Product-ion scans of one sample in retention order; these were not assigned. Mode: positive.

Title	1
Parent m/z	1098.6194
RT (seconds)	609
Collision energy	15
Product m/z    rel. int.
-----------------------------
629.338        385
785.972        453
808.541        617
824.930        999
867.327        435
888.569        457
896.143        450
903.817        500
947.328        421
955.525        528
994.078        450
1021.542       382
1030.810       385
1035.446       749
1052.594       496
1056.493       350
1088.462       346
1089.332       560

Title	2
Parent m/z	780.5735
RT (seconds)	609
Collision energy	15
Product m/z    rel. int.
-----------------------------
455.285        351
458.463        351
581.228        999
592.627        338
603.350        297
619.695        526
633.949        742
651.349        329
658.385        603
686.835        378
706.165        306
724.394        400
732.366        310
732.624        329
742.090        373
767.282        292
770.292        891
777.383        693

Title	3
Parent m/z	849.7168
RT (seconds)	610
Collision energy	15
Product m/z    rel. int.
-----------------------------
50.959         845
322.893        608
359.841        408
720.928        306
755.880        478
776.120        489
778.217        274
802.506        293
822.456        329
822.516        310
825.517        496
829.092        512
839.816        573
842.196        495
844.052        275
845.184        999
848.009        807
849.708        411

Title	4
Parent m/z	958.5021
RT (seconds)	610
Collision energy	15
Product m/z    rel. int.
-----------------------------
187.928        782
483.779        999
750.243        517
765.592        437
790.755        475
805.532        482
821.575        405
844.295        472
844.416        372
859.427        320
868.286        310
890.580        452
946.971        430
947.065        310
949.317        430
951.665        362
956.030        407
956.073        362

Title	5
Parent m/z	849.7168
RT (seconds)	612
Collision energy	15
Product m/z    rel. int.
-----------------------------
70.066         500
120.082        923
136.074        481
217.098        575
228.180        462
513.279        500
550.271        443
678.816        565
695.371        999
714.342        613
757.396        858
762.479        434
764.381        490
776.476        575
787.400        679
819.926        424
837.431        603
838.419        434

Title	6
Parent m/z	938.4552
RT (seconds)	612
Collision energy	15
Product m/z    rel. int.
-----------------------------
120.081        436
129.102        499
182.197        492
408.213        464
424.681        619
498.284        563
574.288        514
601.298        528
606.044        485
652.356        999
723.344        654
748.753        851
749.566        556
750.601        485
770.430        443
795.141        506
816.156        605
820.392        542

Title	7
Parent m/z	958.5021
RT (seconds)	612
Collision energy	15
Product m/z    rel. int.
-----------------------------
217.137        441
258.112        430
324.265        411
408.300        514
537.836        455
553.302        925
573.276        492
647.345        713
763.919        507
789.052        999
790.864        735
822.885        771
834.746        433
867.454        448
895.884        426
924.359        507
931.545        705
949.967        404

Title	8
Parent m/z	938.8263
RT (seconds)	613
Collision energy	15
Product m/z    rel. int.
-----------------------------
804.808        463
810.316        274
811.862        361
835.548        483
836.364        353
841.141        317
846.148        754
851.350        274
871.053        465
896.456        300
905.023        473
906.406        530
907.744        999
908.829        364
909.859        426
913.982        565
934.302        350
935.231        378

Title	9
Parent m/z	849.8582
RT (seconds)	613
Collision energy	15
Product m/z    rel. int.
-----------------------------
169.999        699
229.012        999
316.178        245
331.148        203
391.238        283
613.341        232
640.966        215
648.332        177
662.535        471
668.095        218
688.663        205
711.596        201
747.366        308
798.612        224
799.628        207
803.198        215
813.884        294
824.305        330

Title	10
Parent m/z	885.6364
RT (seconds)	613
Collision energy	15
Product m/z    rel. int.
-----------------------------
393.017        308
605.342        297
669.400        304
709.554        377
732.385        349
750.386        384
770.850        270
787.984        432
805.231        767
810.898        311
814.156        491
826.096        674
826.372        999
857.427        684
869.295        366
872.153        740
875.661        408
883.440        463

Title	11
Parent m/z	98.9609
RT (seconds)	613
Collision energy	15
Product m/z    rel. int.
-----------------------------
94.500         999

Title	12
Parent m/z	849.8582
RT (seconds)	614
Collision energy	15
Product m/z    rel. int.
-----------------------------
110.059        582
115.053        614
120.081        999
181.057        543
372.150        598
530.483        661
578.112        747
585.455        558
631.633        527
651.859        637
653.694        763
660.675        574
757.357        685
765.169        692
772.765        598
806.436        566
811.199        645
824.950        621

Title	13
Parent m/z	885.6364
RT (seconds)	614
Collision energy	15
Product m/z    rel. int.
-----------------------------
125.139        556
530.274        502
579.334        459
612.010        459
623.861        616
657.348        999
670.948        497
756.004        551
803.300        470
811.451        524
820.457        459
821.825        475
824.294        810
833.723        886
840.717        686
853.824        572
858.087        529
876.990        897

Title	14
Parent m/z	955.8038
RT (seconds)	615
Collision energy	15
Product m/z    rel. int.
-----------------------------
603.931        672
690.120        515
770.842        702
785.360        480
811.187        497
829.450        476
846.407        615
847.703        811
891.654        506
896.442        999
921.646        833
924.679        449
928.831        720
933.696        755
934.372        550
934.954        554
946.837        554
951.066        659

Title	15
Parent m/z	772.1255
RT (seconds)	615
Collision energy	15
Product m/z    rel. int.
-----------------------------
120.082        589
129.101        512
318.937        504
401.177        521
430.683        683
462.742        683
532.798        555
565.524        504
648.480        649
676.178        999
695.365        862
701.745        606
706.359        487
720.983        658
740.190        546
763.624        615
768.885        956
770.436        640

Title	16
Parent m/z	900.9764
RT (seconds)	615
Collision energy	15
Product m/z    rel. int.
-----------------------------
183.039        635
678.683        663
686.198        585
705.624        713
710.652        713
719.859        682
727.246        999
728.602        877
730.071        607
748.581        663
767.189        713
778.704        821
800.964        692
802.581        885
814.780        756
843.655        613
857.230        742
882.550        721

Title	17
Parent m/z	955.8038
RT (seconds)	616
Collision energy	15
Product m/z    rel. int.
-----------------------------
175.090        524
552.295        490
693.879        364
725.022        587
740.595        577
742.712        369
754.951        485
758.914        616
806.883        509
862.577        470
897.148        407
908.004        999
910.446        582
926.706        470
927.457        383
931.285        485
945.220        369
948.835        625

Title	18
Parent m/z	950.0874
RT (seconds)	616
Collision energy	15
Product m/z    rel. int.
-----------------------------
421.830        999
684.767        911
691.650        421
691.843        749
714.392        489
724.978        437
773.242        744
800.677        463
813.503        723
821.066        838
877.647        713
879.336        640
905.994        458
931.818        630
935.208        484
942.864        833
944.827        442
946.332        432

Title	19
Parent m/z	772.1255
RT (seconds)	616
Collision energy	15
Product m/z    rel. int.
-----------------------------
110.072        526
120.084        519
129.098        610
136.076        602
273.132        381
353.019        404
483.322        404
498.130        404
620.808        397
627.797        526
666.037        435
672.600        579
690.365        549
692.337        579
698.571        770
703.354        755
705.099        648
744.752        999

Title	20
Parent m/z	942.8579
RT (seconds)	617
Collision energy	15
Product m/z    rel. int.
-----------------------------
54.951         595
786.863        585
793.115        499
803.613        713
834.941        627
850.014        427
851.318        653
874.381        836
876.488        426
897.449        631
905.476        999
906.214        518
917.153        479
918.854        410
924.202        581
925.257        448
932.724        699
940.505        596

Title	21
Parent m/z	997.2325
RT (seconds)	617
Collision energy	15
Product m/z    rel. int.
-----------------------------
228.132        340
621.685        360
729.274        367
735.971        538
784.925        427
787.898        316
840.064        851
846.013        299
864.007        410
869.045        303
895.748        367
910.664        373
913.103        353
936.883        360
937.518        303
942.444        330
948.499        541
953.927        999

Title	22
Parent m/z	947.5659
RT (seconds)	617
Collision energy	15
Product m/z    rel. int.
-----------------------------
120.080        563
663.897        447
673.351        372
756.831        534
758.907        534
826.415        534
835.011        813
844.288        610
851.643        999
854.006        674
854.589        854
860.775        633
887.904        859
894.095        488
915.681        488
917.646        523
930.899        871
931.103        441

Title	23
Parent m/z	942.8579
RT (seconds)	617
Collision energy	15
Product m/z    rel. int.
-----------------------------
129.101        292
553.671        295
669.676        311
681.371        273
747.298        449
755.971        336
758.039        525
762.527        468
826.119        342
838.906        999
844.962        317
859.451        462
871.294        289
873.794        342
892.479        276
915.725        276
930.604        553
934.471        339

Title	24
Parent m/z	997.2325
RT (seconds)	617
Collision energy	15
Product m/z    rel. int.
-----------------------------
524.076        583
710.879        387
724.860        318
737.558        509
751.183        578
767.569        441
790.998        641
807.583        622
841.446        720
855.586        999
860.439        358
867.480        558
875.094        318
891.833        328
905.944        421
917.033        323
921.234        455
951.901        622

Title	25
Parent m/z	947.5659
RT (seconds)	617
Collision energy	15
Product m/z    rel. int.
-----------------------------
544.215        269
646.137        389
668.273        314
733.509        266
746.800        263
755.782        287
785.262        284
805.988        999
812.265        395
813.208        350
834.446        281
838.070        245
855.995        625
864.099        314
874.194        380
891.636        512
917.128        260
944.934        571

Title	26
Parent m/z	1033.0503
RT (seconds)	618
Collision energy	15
Product m/z    rel. int.
-----------------------------
868.780        559
875.207        532
890.186        932
899.119        686
905.179        588
922.078        490
925.452        999
943.363        764
951.563        759
965.376        602
978.039        866
987.396        688
995.705        688
995.832        939
1005.211       631
1013.280       511
1022.616       691
1027.714       550

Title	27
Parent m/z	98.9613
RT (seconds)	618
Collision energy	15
Product m/z    rel. int.
-----------------------------
56.144         999

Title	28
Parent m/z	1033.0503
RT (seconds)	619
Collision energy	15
Product m/z    rel. int.
-----------------------------
59.903         999
120.078        469
182.045        520
596.159        492
783.382        788
789.666        530
822.070        464
823.832        474
827.204        657
845.767        666
894.369        685
903.995        455
943.792        577
955.038        450
960.464        741
1002.911       919
1005.194       586
1029.089       615

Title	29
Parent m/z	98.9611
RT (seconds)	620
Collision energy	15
Product m/z    rel. int.
-----------------------------
55.054         510
55.914         304
59.895         136
59.898         40
59.915         128
63.027         999
68.880         60
68.892         300
72.038         313
74.980         102
76.896         193
81.069         587
89.098         300
92.896         227
92.947         99

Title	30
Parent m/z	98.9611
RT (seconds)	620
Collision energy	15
Product m/z    rel. int.
-----------------------------
73.519         999

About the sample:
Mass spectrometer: Waters SYNAPT G2-S
